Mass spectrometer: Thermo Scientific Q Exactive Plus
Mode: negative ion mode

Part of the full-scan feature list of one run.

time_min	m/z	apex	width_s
11.92	357.183	2.1e5	4
11.92	124.002	1.4e5	5
11.92	290.197	1.4e5	7
11.92	729.397	1.2e5	2
11.92	84.991	1.1e5	7
11.94	550.321	2.3e5	2
11.94	865.505	1.6e5	5
11.94	422.258	1.5e5	4
11.94	495.318	1.2e5	7
11.95	765.465	9.6e5	3
11.95	911.554	5.8e5	3
11.95	549.343	5.0e5	4
11.95	957.544	3.4e5	3
11.95	551.324	3.4e5	3
11.95	503.338	2.3e5	4
11.95	554.316	1.6e5	4
11.95	551.305	1.4e5	4
11.95	939.551	1.4e5	3
11.95	90.051	1.3e5	2
11.96	387.287	4.2e5	3
11.96	625.359	3.4e5	3
11.96	816.441	1.7e5	3
11.96	345.171	1.6e5	3
11.98	116.928	8.7e5	5
11.98	858.498	8.3e5	3
11.98	863.490	7.7e5	3
11.98	375.194	3.9e5	4
11.98	88.609	3.9e5	3
11.98	633.400	3.6e5	3
11.98	313.239	3.4e5	3
11.98	971.561	3.0e5	3
11.98	895.431	2.9e5	3
11.98	193.087	2.4e5	3
11.98	831.453	2.3e5	3
11.98	84.009	2.3e5	3
11.98	419.276	1.6e5	2
11.98	257.082	1.3e5	3
11.98	97.439	1.2e5	4
11.98	97.440	1.2e5	3
11.98	198.865	1.1e5	3
11.98	248.922	1.1e5	5
11.98	88.385	1.1e6	3
11.98	925.569	8.6e5	3
11.98	880.521	6.6e5	3
11.98	590.246	3.0e5	6
11.98	413.164	2.7e5	3
11.98	478.317	2.1e5	6
11.98	343.176	1.8e5	3
11.98	88.608	1.4e5	3
11.98	689.353	1.2e5	3
12.00	464.302	8.6e5	3
12.00	493.224	4.9e5	4
12.00	407.280	3.7e5	3
12.00	489.270	2.7e5	3
12.00	571.167	1.7e5	4
12.00	531.299	1.0e5	5
12.01	461.291	2.2e5	3
12.01	481.317	2.2e5	6
12.01	405.264	1.9e5	4
12.01	475.268	1.6e5	3
12.01	315.181	1.6e5	4
12.01	447.134	1.4e5	3
12.01	499.237	1.0e5	3
12.02	189.858	2.9e5	3
12.02	162.839	1.9e5	4
12.02	160.842	1.8e5	4
12.03	567.317	1.2e6	3
12.03	116.928	1.0e6	4
12.03	146.966	9.3e5	3
12.03	378.286	3.7e5	2
12.03	101.981	2.5e5	3
12.03	307.192	2.2e5	3
12.03	376.200	1.9e5	4
12.03	327.218	1.4e5	6
12.03	753.427	1.2e5	3
12.03	425.201	1.2e5	4
12.04	334.260	1.2e6	2
12.04	647.380	1.0e6	3
12.04	547.263	5.6e5	3
12.04	239.060	5.2e5	3
12.04	351.250	1.6e5	3
12.04	693.385	1.4e5	4
12.04	295.617	1.3e5	12
12.06	347.186	2.8e5	4
12.06	520.329	1.3e5	3
12.06	231.932	1.2e6	10
12.06	831.036	1.2e6	2
12.06	653.262	6.4e5	4
12.06	1108.206	6.3e5	2
12.06	589.317	6.0e5	4
12.06	1097.539	4.5e5	4
12.06	1129.687	4.3e5	3
12.06	955.528	3.8e5	3
12.06	671.273	3.6e5	3
12.06	605.335	3.2e5	2
12.06	97.439	2.9e5	2
12.06	187.942	2.4e5	10
12.06	1025.626	2.3e5	3
12.06	660.335	2.0e5	5
12.06	317.012	1.9e5	3
12.06	449.291	1.7e5	4
12.06	465.322	1.5e5	3
12.06	495.333	1.4e5	18
12.06	232.931	1.2e5	4
12.08	286.239	8.3e5	4
12.08	657.331	2.4e5	4
12.08	243.160	2.3e5	4
12.08	392.229	2.0e5	3
12.08	84.008	1.4e5	4
12.08	599.345	1.4e5	4
12.09	825.488	5.6e5	2
12.09	522.343	2.8e5	3
12.09	686.321	2.1e5	2
12.09	643.407	1.8e5	4
12.09	526.283	1.7e5	2
12.09	431.265	1.5e5	7
12.09	689.312	1.1e5	6
12.09	511.744	1.1e5	4
12.09	638.315	1.1e5	5
12.10	611.380	1.1e6	4
12.10	419.277	4.3e5	4
12.10	402.286	4.1e5	2
12.10	259.192	2.0e5	2
12.10	549.289	1.4e5	4
12.12	581.241	1.1e6	3
12.12	446.291	9.5e5	5
12.12	383.071	2.4e5	3
12.13	985.501	2.7e5	3
12.13	291.160	2.6e5	3
12.13	483.254	1.7e5	3
12.13	337.166	1.3e5	3
12.13	451.216	1.1e5	5
12.14	427.180	2.3e5	3
12.14	253.145	1.6e5	4
12.14	971.524	1.3e5	3
12.15	535.364	9.9e5	3
12.15	146.966	7.4e5	7
12.15	146.939	5.2e5	17
12.15	223.134	4.2e5	3
12.15	101.981	3.3e5	6
12.15	187.861	2.5e5	6
12.15	185.950	1.3e5	6
12.15	160.842	1.1e5	8
12.15	235.926	1.0e5	12
12.17	821.420	1.0e5	4
12.18	437.291	8.2e5	3
12.18	465.322	7.9e5	3
12.18	1113.571	6.1e5	4
12.18	1067.565	4.0e5	4
12.18	539.265	2.3e5	3
12.18	301.627	2.2e5	14
12.18	391.285	1.7e5	3
12.18	563.177	1.2e5	3
12.19	825.488	7.9e5	3
12.19	719.398	4.5e5	3
12.19	864.525	4.4e5	3
12.19	842.503	4.1e5	3
12.19	848.498	2.3e5	3
12.19	647.380	2.0e5	2
12.19	921.538	1.3e5	3
12.20	86.609	1.1e6	3
12.20	497.348	1.0e6	3
12.20	86.607	3.8e5	3
12.20	497.294	3.0e5	5
12.20	555.299	2.5e5	4
12.20	86.719	1.9e5	3
12.21	379.076	1.3e6	3
12.21	532.306	9.0e5	3
12.21	442.072	7.8e5	3
12.21	464.092	5.1e5	3
12.21	97.439	4.6e5	5
12.21	405.264	4.2e5	3
12.21	451.270	3.7e5	3
12.21	313.072	2.7e5	3
12.21	741.278	1.9e5	3
12.21	491.302	1.2e5	17
12.23	90.731	1.2e6	3
12.23	90.619	1.0e6	3
12.23	479.301	9.9e5	2
12.23	353.083	8.5e5	3
12.23	507.205	4.9e5	3
12.23	593.130	4.7e5	3
12.23	113.323	3.8e5	3
12.23	525.216	3.4e5	3
12.23	851.592	3.4e5	3
12.23	553.210	3.0e5	5
12.23	101.821	2.6e5	3
12.23	84.008	2.3e5	5
12.23	607.349	2.3e5	6
12.23	438.099	1.9e5	2
12.23	416.078	1.7e5	2
12.23	408.151	1.6e5	3
12.23	467.301	1.5e5	17
12.23	497.312	1.5e5	5
12.23	548.209	1.4e5	5
12.23	560.325	1.3e5	5
12.23	551.304	1.3e5	5
12.23	111.020	1.2e5	72
12.23	335.186	1.1e5	3
12.23	302.129	1.1e5	17
